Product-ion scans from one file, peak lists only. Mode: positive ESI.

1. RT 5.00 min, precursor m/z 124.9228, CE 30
# STRONG
124.9224; 68.9713; 113.1386; 104.0339; 54.9645

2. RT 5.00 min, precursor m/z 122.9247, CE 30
# STRONG
94.9302; 122.9249; 116.6596; 84.9031; 108.5271; 71.6967; 64.1442

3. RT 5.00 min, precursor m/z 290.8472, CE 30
# STRONG
122.9247
# MEDIUM
206.8858

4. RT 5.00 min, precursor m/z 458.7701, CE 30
# STRONG
122.9248; 206.8860
# MEDIUM
290.8472

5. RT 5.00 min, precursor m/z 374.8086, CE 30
# STRONG
122.9247; 206.8860
# WEAK
290.8469

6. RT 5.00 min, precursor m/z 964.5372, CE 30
# STRONG
122.9247; 206.8860; 290.8472
# MEDIUM
292.8451; 544.7298; 208.8838; 458.7704; 460.7684; 124.9228; 542.7321

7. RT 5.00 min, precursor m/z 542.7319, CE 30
# STRONG
122.9247; 290.8472; 206.8860
# WEAK
374.8087

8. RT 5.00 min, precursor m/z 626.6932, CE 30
# STRONG
122.9247; 290.8472; 206.8860
# MEDIUM
374.8091; 458.7691

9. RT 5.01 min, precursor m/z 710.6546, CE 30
# STRONG
122.9247; 290.8470; 206.8859
# MEDIUM
458.7698; 374.8087

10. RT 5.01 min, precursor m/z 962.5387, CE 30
# STRONG
122.9247; 206.8860; 290.8471; 542.7317; 458.7701
# WEAK
374.8093; 626.6913

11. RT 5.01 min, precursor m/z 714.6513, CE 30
# STRONG
122.9247; 124.9229; 206.8859; 208.8840; 292.8441
# MEDIUM
290.8469; 294.8442; 460.7650; 462.7659; 210.8822

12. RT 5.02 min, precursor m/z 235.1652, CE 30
# STRONG
118.0865

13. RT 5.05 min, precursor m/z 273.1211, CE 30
# STRONG
156.0421

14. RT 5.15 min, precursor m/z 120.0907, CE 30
# STRONG
120.0905
# MEDIUM
59.0736; 58.0658
# WEAK
60.0770; 59.0692; 61.0803; 60.0724; 60.0661; 61.0739

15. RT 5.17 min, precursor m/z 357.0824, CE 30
# STRONG
156.0421
# MEDIUM
273.1211
# WEAK
92.0030; 245.7988; 79.9566; 271.9195; 237.1315

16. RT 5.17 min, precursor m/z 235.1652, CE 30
# STRONG
118.0864

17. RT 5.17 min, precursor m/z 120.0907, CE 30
# STRONG
120.0908
# MEDIUM
59.0736; 58.0658
# WEAK
60.0770; 59.0692; 61.0803; 60.0725; 74.0606; 56.0502; 61.0740

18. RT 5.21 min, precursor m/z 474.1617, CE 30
# STRONG
156.0422; 273.1212
# WEAK
209.2058; 247.8658; 332.2217; 250.0888; 230.7723; 234.8645; 140.8381; 128.0038

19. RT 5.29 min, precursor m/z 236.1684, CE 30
# STRONG
118.0865; 119.0897

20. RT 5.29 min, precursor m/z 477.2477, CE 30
# STRONG
477.2471
# WEAK
86.0603; 53.0267; 350.0867; 341.6895; 467.7955; 150.8128; 464.9189; 292.3394; 67.9604

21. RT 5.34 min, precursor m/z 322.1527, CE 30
# STRONG
322.1524
# WEAK
209.2042; 203.8715; 313.2076; 86.0607; 198.9792

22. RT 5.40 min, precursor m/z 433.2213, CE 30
# STRONG
433.2209
# WEAK
86.0605; 94.8928; 278.9090; 429.1752; 217.0132; 99.9383; 104.0534

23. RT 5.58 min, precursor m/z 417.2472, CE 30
# STRONG
417.2466
# WEAK
399.2363; 332.1935

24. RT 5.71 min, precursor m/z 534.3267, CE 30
# STRONG
417.2466
# MEDIUM
140.0680
# WEAK
489.3056; 86.0606; 534.3250; 417.2139; 527.3521; 252.7169

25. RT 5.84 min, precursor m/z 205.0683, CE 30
# STRONG
205.0681

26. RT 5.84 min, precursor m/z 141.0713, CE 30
# STRONG
141.0713; 75.1003
# MEDIUM
74.0970; 115.0924

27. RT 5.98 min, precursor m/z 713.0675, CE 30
# STRONG
179.0403; 340.0462; 338.0499; 177.0436; 285.0464; 395.2093
# MEDIUM
505.4242; 409.3068; 88.0639; 184.9752

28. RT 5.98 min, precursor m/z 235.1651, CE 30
# STRONG
118.0863

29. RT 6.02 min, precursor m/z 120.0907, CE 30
# STRONG
120.0902
# MEDIUM
59.0736; 58.0657
# WEAK
60.0769; 59.0690; 61.0800; 60.0722; 60.0705; 61.0737; 102.0913

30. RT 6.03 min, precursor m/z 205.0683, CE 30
# STRONG
205.0678
# WEAK
51.2662

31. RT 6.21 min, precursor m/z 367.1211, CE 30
# STRONG
367.1202
# WEAK
205.0680

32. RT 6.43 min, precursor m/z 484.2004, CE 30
# STRONG
140.0680
# WEAK
74.0970; 86.0605; 474.8126

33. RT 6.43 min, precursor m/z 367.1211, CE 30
# STRONG
367.1205
# WEAK
205.0680; 91.7781

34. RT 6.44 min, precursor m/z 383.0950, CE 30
# STRONG
383.0945
# WEAK
209.2001; 312.7491; 233.8016; 275.1364; 143.8194; 274.1866; 154.0050

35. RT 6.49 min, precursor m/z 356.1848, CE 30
# STRONG
118.0864

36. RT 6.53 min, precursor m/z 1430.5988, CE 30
# STRONG
239.1055
# MEDIUM
477.2039; 715.3023
# WEAK
240.1085; 478.2065; 953.4006; 131.1178; 716.3051

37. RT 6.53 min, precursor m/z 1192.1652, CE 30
# STRONG
239.1055
# MEDIUM
477.2040
# WEAK
240.1089; 715.3023; 478.2067; 131.1178

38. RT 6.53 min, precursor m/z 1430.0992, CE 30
# STRONG
239.1055; 477.2041
# MEDIUM
715.3025
# WEAK
953.4009; 240.1087; 478.2065; 131.1178

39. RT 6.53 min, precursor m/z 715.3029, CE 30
# STRONG
239.1054
# MEDIUM
477.2039
# WEAK
131.1178

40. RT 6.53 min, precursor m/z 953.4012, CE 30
# STRONG
239.1054; 477.2040

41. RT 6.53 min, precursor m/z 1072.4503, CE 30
# STRONG
239.1054
# MEDIUM
477.2040
# WEAK
715.3022

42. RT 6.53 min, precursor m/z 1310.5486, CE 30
# STRONG
239.1058; 477.2047
# MEDIUM
715.3034
# WEAK
953.4016

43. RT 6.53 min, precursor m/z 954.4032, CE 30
# STRONG
239.1057
# MEDIUM
240.1092; 477.2043; 478.2079
# WEAK
507.4054; 517.9675; 529.6946; 215.2163; 328.6621; 178.0747

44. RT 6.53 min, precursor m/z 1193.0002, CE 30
# STRONG
239.1055; 477.2040
# MEDIUM
240.1087; 478.2066
# WEAK
715.3024; 479.2013; 241.1001; 131.1178; 716.3055

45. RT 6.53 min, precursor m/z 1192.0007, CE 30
# STRONG
239.1055; 477.2040
# WEAK
715.3023; 240.1086; 478.2065; 131.1178

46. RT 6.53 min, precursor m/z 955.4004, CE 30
# STRONG
239.1055
# MEDIUM
477.2039; 241.1002; 479.2012; 240.1090; 478.2068
# WEAK
131.1179

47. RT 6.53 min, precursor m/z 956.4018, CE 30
# STRONG
239.1053
# MEDIUM
240.1088; 241.1001; 477.2037; 479.2013; 478.2065; 480.2031
# WEAK
242.1036; 131.1177

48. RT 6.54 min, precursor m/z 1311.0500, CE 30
# STRONG
239.1055; 477.2040
# MEDIUM
715.3024
# WEAK
953.4008; 478.2064; 240.1087; 716.3049

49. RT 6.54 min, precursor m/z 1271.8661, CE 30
# STRONG
477.2045
# MEDIUM
715.3031; 953.4015; 478.2072; 716.3055
# WEAK
954.4045; 479.2015; 955.4034; 717.3024; 1191.5023

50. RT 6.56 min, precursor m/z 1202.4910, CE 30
# STRONG
239.1056; 261.0877; 477.2044; 737.2853; 499.1862
# MEDIUM
715.3026
# WEAK
975.3821

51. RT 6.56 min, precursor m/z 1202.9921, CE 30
# STRONG
239.1058; 261.0878; 477.2048; 499.1866; 737.2855
# MEDIUM
715.3036
# WEAK
478.2077; 240.1095; 738.2883; 500.1894

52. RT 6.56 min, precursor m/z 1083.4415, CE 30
# STRONG
239.1058; 261.0877; 477.2047; 499.1865
# MEDIUM
737.2851
# WEAK
715.3024; 975.3832

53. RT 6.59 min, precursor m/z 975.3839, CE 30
# STRONG
261.0880; 499.1868
# WEAK
737.2859

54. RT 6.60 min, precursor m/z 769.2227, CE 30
# STRONG
293.0247; 531.1236
# WEAK
239.1056; 59.0128; 311.0349; 86.0605

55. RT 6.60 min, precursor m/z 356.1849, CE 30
# STRONG
118.0864

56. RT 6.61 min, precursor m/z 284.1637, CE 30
# STRONG
239.1058
# MEDIUM
240.1095
# WEAK
131.1180

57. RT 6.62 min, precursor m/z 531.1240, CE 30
# STRONG
293.0250; 531.1241
# WEAK
239.1057; 86.0606; 522.3347; 311.0353

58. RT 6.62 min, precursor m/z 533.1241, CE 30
# STRONG
295.0252; 533.1237
# MEDIUM
293.0248
# WEAK
313.0360; 294.0275

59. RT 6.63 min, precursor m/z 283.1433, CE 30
# STRONG
239.1057
# WEAK
131.1180

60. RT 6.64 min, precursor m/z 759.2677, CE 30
# STRONG
283.0696; 521.1686
# WEAK
261.0878

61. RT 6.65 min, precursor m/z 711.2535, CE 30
# STRONG
367.1209
# WEAK
205.0684

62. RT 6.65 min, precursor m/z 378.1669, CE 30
# STRONG
140.0681
# WEAK
74.0971; 378.1665

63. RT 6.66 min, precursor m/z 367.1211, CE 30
# STRONG
367.1206
# MEDIUM
205.0681
# WEAK
303.4912; 209.1997

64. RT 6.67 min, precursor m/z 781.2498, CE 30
# STRONG
283.0697; 543.1507
# WEAK
781.2484

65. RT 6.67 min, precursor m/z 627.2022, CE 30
# STRONG
283.0696
# WEAK
627.2010; 367.1209

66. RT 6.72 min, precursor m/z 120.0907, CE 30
# STRONG
120.0904
# MEDIUM
59.0736; 58.0658
# WEAK
60.0770; 59.0692; 61.0801; 60.0723; 61.0738; 60.0706; 61.9803

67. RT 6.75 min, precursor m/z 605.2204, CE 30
# STRONG
261.0874; 367.1203
# WEAK
209.2025; 375.6916; 348.0378; 182.8388; 331.4124; 284.8959; 478.3990; 284.7984

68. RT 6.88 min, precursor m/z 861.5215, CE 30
# STRONG
861.5189
# WEAK
666.0128; 262.9316; 432.3380; 268.2486; 580.4166; 246.0161; 825.0366; 382.0041; 345.3034

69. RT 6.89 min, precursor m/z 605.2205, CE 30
# STRONG
261.0877; 367.1207
# WEAK
157.1334

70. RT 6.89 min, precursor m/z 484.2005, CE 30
# STRONG
140.0681
# WEAK
74.0970

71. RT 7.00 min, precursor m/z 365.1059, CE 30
# STRONG
365.1046
# WEAK
203.0521; 144.0910; 86.0604; 209.1985; 355.7322; 209.2080; 131.0832; 347.2184; 185.0417

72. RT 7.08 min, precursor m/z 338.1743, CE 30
# STRONG
221.0951; 338.1738
# MEDIUM
118.0863; 112.0997
# WEAK
192.0560

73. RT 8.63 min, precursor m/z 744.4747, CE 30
# STRONG
744.4725
# MEDIUM
738.4669; 738.1362; 738.8036
# WEAK
737.8048; 156.1018; 195.1132; 732.4668; 732.1357; 164.1069

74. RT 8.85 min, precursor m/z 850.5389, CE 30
# STRONG
850.5371
# MEDIUM
844.2016; 845.7808; 844.5335; 845.5239
# WEAK
838.5228; 843.8687; 846.0326; 844.8558; 841.5252

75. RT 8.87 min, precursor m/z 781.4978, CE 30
# STRONG
781.4952
# MEDIUM
775.4890; 775.1558; 775.8218; 776.4873
# WEAK
774.8268; 776.7384; 776.9927; 772.4904; 195.1129

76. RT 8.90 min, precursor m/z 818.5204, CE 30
# STRONG
818.5159
# MEDIUM
812.5118; 812.1835; 812.8492; 813.5069; 811.8495
# WEAK
809.5121; 814.2617; 806.5140; 814.5079

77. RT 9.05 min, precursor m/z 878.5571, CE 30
# STRONG
878.5511
# MEDIUM
872.2139; 872.5495; 874.5504; 874.0498; 872.8771; 873.7984; 871.8771
# WEAK
873.5486; 869.5472

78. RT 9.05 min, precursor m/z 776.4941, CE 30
# STRONG
776.4907
# MEDIUM
770.1559; 770.4891; 769.8245; 771.9838; 772.2376; 770.8162
# WEAK
771.4846; 766.9843; 773.2853

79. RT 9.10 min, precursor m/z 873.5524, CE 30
# STRONG
873.5462
# MEDIUM
867.5430; 867.2094; 869.0440; 868.7933; 864.5416; 865.0455
# WEAK
869.7505; 869.2962; 861.5386

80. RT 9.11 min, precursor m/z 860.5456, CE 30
# STRONG
860.5395
# MEDIUM
855.7855; 854.2085; 853.8742; 855.5354; 854.5385
# WEAK
856.0346; 854.8686; 856.7394; 856.2985

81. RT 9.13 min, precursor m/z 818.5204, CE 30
# STRONG
818.5153
# MEDIUM
814.5142; 812.8539; 812.1818; 813.5128; 814.0189; 813.7623; 812.5146
# WEAK
814.2645; 815.1111

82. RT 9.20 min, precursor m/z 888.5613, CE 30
# STRONG
888.5555
# MEDIUM
882.2209; 884.2968; 883.8006; 882.5607; 881.8880; 884.0543; 883.5549; 884.7527; 882.8886

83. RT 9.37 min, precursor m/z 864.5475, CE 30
# STRONG
864.5428
# MEDIUM
859.7862; 859.5396; 860.0438; 860.5389
# WEAK
859.2914; 858.5486; 855.2885; 858.2035; 842.7795

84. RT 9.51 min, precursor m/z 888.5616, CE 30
# STRONG
888.5554
# MEDIUM
882.5518; 883.8018; 882.2177; 884.0577; 884.9562; 885.1447; 884.2977; 881.8860; 882.8842

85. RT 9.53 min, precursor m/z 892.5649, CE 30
# STRONG
892.5585
# MEDIUM
888.5550; 887.5560; 887.8077; 888.0542; 886.5577; 886.2208; 888.2911; 888.9587; 887.3101

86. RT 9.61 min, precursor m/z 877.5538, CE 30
# STRONG
877.5473
# MEDIUM
873.0460; 873.5490; 873.9508; 872.7976; 873.2817; 871.8835
# WEAK
871.5462; 873.7479; 872.5417

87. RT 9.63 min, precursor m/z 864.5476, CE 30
# STRONG
864.5427
# MEDIUM
859.7924; 859.5392; 860.7398; 860.0413; 860.5358; 860.9375; 855.5387; 860.3590; 847.3330

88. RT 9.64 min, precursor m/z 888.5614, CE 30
# STRONG
888.5571
# MEDIUM
882.2185; 884.0555; 883.5530; 883.8074; 882.5580; 881.8865; 879.5494; 882.8827
# WEAK
879.3091

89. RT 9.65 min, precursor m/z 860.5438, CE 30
# STRONG
860.5408
# MEDIUM
856.0364; 855.7854; 854.2067; 856.5338; 855.5359; 856.9399; 856.2786
# WEAK
854.8740; 851.5433

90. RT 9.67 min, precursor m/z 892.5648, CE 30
# STRONG
892.5600
# MEDIUM
887.8066; 887.5589; 886.5539; 888.0600; 886.8862; 888.9617; 886.2290
# WEAK
888.3118; 888.5529

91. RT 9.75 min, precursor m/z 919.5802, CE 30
# STRONG
919.5750
# MEDIUM
915.0780; 914.8229; 915.7703; 915.3097; 915.5762
# WEAK
914.5759; 915.9846; 913.5740; 916.5745
